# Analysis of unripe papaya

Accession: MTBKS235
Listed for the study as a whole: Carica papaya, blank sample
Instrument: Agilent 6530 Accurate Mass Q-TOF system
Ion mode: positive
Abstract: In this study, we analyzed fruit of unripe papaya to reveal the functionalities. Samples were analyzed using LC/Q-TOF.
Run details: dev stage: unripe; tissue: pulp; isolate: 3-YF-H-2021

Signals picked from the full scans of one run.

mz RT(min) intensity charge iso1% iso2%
242.246 33.48 5.8e3 1 20 -
369.123 33.56 5.1e3 1 32 -
556.438 33.56 4.5e3 1 33 -
254.246 33.59 8.9e3 - - -
420.316 33.60 7.1e3 - - -
239.127 33.65 7.3e3 - - -
512.413 33.70 5.1e3 - - -
312.360 33.80 4.0e3 - - -
468.387 33.80 6.7e3 1 29 -
424.360 33.90 8.6e3 - - -
361.219 33.92 4.2e3 - - -
434.272 33.92 2.1e4 - - -
403.230 33.92 8.1e4 1 23 5
425.211 33.92 1.6e4 1 21 -
329.157 33.92 1.6e4 1 19 -
461.283 33.93 4.1e3 - - -
441.185 33.94 7.6e3 - - -
435.276 33.94 5.2e3 - - -
306.263 33.99 6.6e3 - - -
289.236 34.00 1.1e4 1 21 -
363.307 34.00 4.1e3 1 24 -
380.334 34.01 1.2e4 1 27 5
336.310 34.05 2.2e4 1 22 -
319.282 34.05 9.7e3 - - -
281.264 34.07 8.4e3 - - -
111.116 34.08 5.8e3 1 14 -
280.261 34.08 3.9e4 - - -
304.247 34.09 1.1e4 1 21 -
287.220 34.09 9.3e3 - - -
199.167 34.10 1.5e4 1 15 -
275.256 34.13 9.9e3 - - -
292.282 34.14 7.0e3 - - -
520.267 34.29 4.9e3 1 38 -
489.224 34.30 3.9e4 1 30 7
506.250 34.30 1.9e4 1 38 -
547.276 34.30 1.2e4 1 41 10
388.391 34.31 1.5e4 1 30 -
339.229 34.35 7.7e3 1 29 -
280.261 34.39 1.1e4 1 26 -
463.128 34.49 4.4e3 - - -
445.117 34.51 5.4e3 - - -
268.261 34.58 1.7e4 1 20 3
758.564 34.59 6.5e3 - - -
784.580 34.60 8.8e3 1 55 24
340.391 34.61 6.1e4 1 26 4
352.317 34.71 5.5e3 1 28 -
502.406 34.80 8.7e3 - - -
493.347 34.83 4.1e3 - - -
489.394 34.86 1.8e4 - - -
121.051 34.89 1.5e4 - - -
922.010 34.89 1.1e4 1 20 -
488.391 34.89 6.2e4 - - -
177.126 34.89 5.5e3 - - -
327.251 34.90 6.3e3 - - -
279.157 34.94 4.0e3 - - -
350.323 35.09 4.6e3 1 26 -
420.315 35.24 1.5e4 - - -
257.264 35.24 1.2e4 - - -
256.261 35.26 6.8e4 - - -
419.312 35.27 5.2e4 - - -
398.230 35.33 3.7e5 - - -
420.211 35.33 1.0e4 - - -
436.185 35.33 8.3e3 - - -
400.235 35.33 1.4e4 - - -
498.293 35.34 4.5e3 - - -
399.233 35.34 9.2e4 - - -
456.282 35.34 2.5e4 1 32 6
149.022 35.34 2.2e4 1 10 -
311.162 35.58 4.0e3 - - -
368.423 35.71 5.9e5 1 26 3
282.277 35.79 5.5e5 1 19 2
179.069 35.79 2.6e4 1 11 -
291.193 35.79 2.1e4 1 21 -
161.058 35.79 5.9e3 - - -
563.546 35.81 1.9e4 1 43 10
172.131 35.81 6.3e3 - - -
758.563 35.92 5.8e3 - - -
658.519 35.97 4.8e3 - - -
452.373 36.12 8.5e3 1 33 -
270.277 36.15 9.3e3 - - -
371.097 36.46 4.5e3 1 34 32
554.171 36.47 4.8e3 - - -
244.188 36.64 6.9e3 - - -
444.377 36.66 9.4e3 - - -
417.364 36.66 5.6e3 1 34 -
226.178 36.66 3.0e4 1 17 -
208.167 36.66 4.9e3 - - -
452.386 36.66 4.9e3 - - -
228.193 36.66 1.4e4 1 17 -
408.363 36.73 4.6e3 1 24 -
364.339 36.77 4.3e3 1 26 -
432.190 36.78 5.5e3 1 25 32
663.449 36.79 1.9e4 - - -
664.453 36.82 9.1e3 - - -
721.501 36.82 4.2e3 - - -
396.452 36.93 4.3e3 - - -
228.194 36.96 3.5e4 - - -
226.178 36.97 2.5e4 1 20 -
244.188 36.97 2.5e4 - - -
444.378 36.97 9.0e3 1 32 -
229.197 36.97 5.5e3 1 14 -
417.363 36.99 5.7e3 1 34 -
817.653 37.14 9.5e3 - - -
654.597 37.14 4.2e3 - - -
816.650 37.15 1.9e4 - - -
760.579 37.15 1.3e4 1 53 -
593.272 37.19 5.8e3 - - -
776.226 37.51 4.2e3 1 70 -
284.293 37.79 1.9e4 - - -
285.296 37.81 4.0e3 - - -
363.251 37.97 1.1e4 - - -
310.309 38.10 3.9e3 - - -
845.684 38.17 7.8e3 - - -
844.681 38.23 1.4e4 - - -
511.415 38.23 5.3e3 - - -
510.412 38.27 1.4e4 - - -
628.190 38.29 7.0e3 1 60 40
343.282 38.43 5.1e3 1 26 -
777.492 38.69 9.4e3 - - -
736.490 38.69 4.1e3 - - -
678.432 38.70 1.8e4 - - -
679.434 38.71 4.7e3 1 25 -
677.428 38.72 4.0e4 - - -
778.501 38.72 6.5e3 - - -
735.482 38.73 6.4e3 - - -
445.404 39.49 1.1e4 - - -
458.416 39.49 4.8e3 1 32 -
427.375 39.54 1.0e5 - - -
444.401 39.54 3.4e4 - - -
485.427 39.55 1.3e4 1 37 -
428.378 39.55 2.9e4 1 17 -
185.116 39.55 5.1e3 - - -
531.404 39.57 5.0e3 - - -
934.772 39.58 4.4e3 1 38 -
933.769 39.59 7.9e3 - - -
671.470 39.65 4.0e3 - - -
670.467 39.66 8.2e3 - - -
607.286 39.75 7.4e3 - - -
536.161 39.81 9.9e3 - - -
538.159 39.81 4.0e3 1 38 -
537.162 39.83 5.2e3 - - -
371.313 39.84 1.3e4 1 25 -
449.334 39.96 4.9e3 - - -
261.146 39.98 4.3e3 - - -
391.282 39.98 4.0e5 1 24 4
149.022 39.98 4.3e4 - - -
279.157 39.98 1.2e4 - - -
113.132 39.99 7.3e3 - - -
167.032 40.00 5.2e3 - - -
687.196 40.10 7.0e3 - - -
568.453 40.11 8.6e3 1 40 -
684.198 40.11 2.9e4 1 63 -
686.197 40.15 1.5e4 - - -
516.422 40.17 2.9e4 - - -
517.425 40.21 1.0e4 - - -
447.343 40.28 7.3e3 1 38 -
612.178 40.35 7.7e3 - - -
611.180 40.37 9.5e3 - - -
610.179 40.38 1.6e4 - - -
702.207 40.44 5.1e3 - - -
338.339 40.94 3.6e4 1 27 -
544.453 41.07 4.8e3 - - -
663.451 41.35 5.0e3 - - -
760.582 41.41 5.3e4 1 44 13
787.600 41.41 4.9e3 1 37 -
758.567 41.42 6.5e3 - - -
786.597 41.44 9.8e3 - - -
784.582 41.44 4.3e3 - - -
650.437 41.46 4.2e4 1 41 9
566.309 41.50 4.1e3 - - -
182.961 42.68 7.3e3 - - -
127.023 42.69 1.1e4 - - -
110.008 42.70 2.4e4 - - -
168.049 42.71 7.5e3 - - -
151.034 42.71 1.4e4 - - -
223.987 42.71 1.2e4 - - -
111.009 42.72 5.1e3 - - -
224.988 42.75 4.5e3 - - -
112.006 42.76 5.1e3 - - -
225.986 42.76 4.0e3 - - -
198.938 42.91 5.9e3 1 18 -
84.959 43.05 9.1e3 - - -
125.985 43.06 1.1e4 - - -
143.000 43.06 6.3e3 - - -
103.955 43.98 5.5e3 - - -
922.010 44.62 6.9e3 - - -
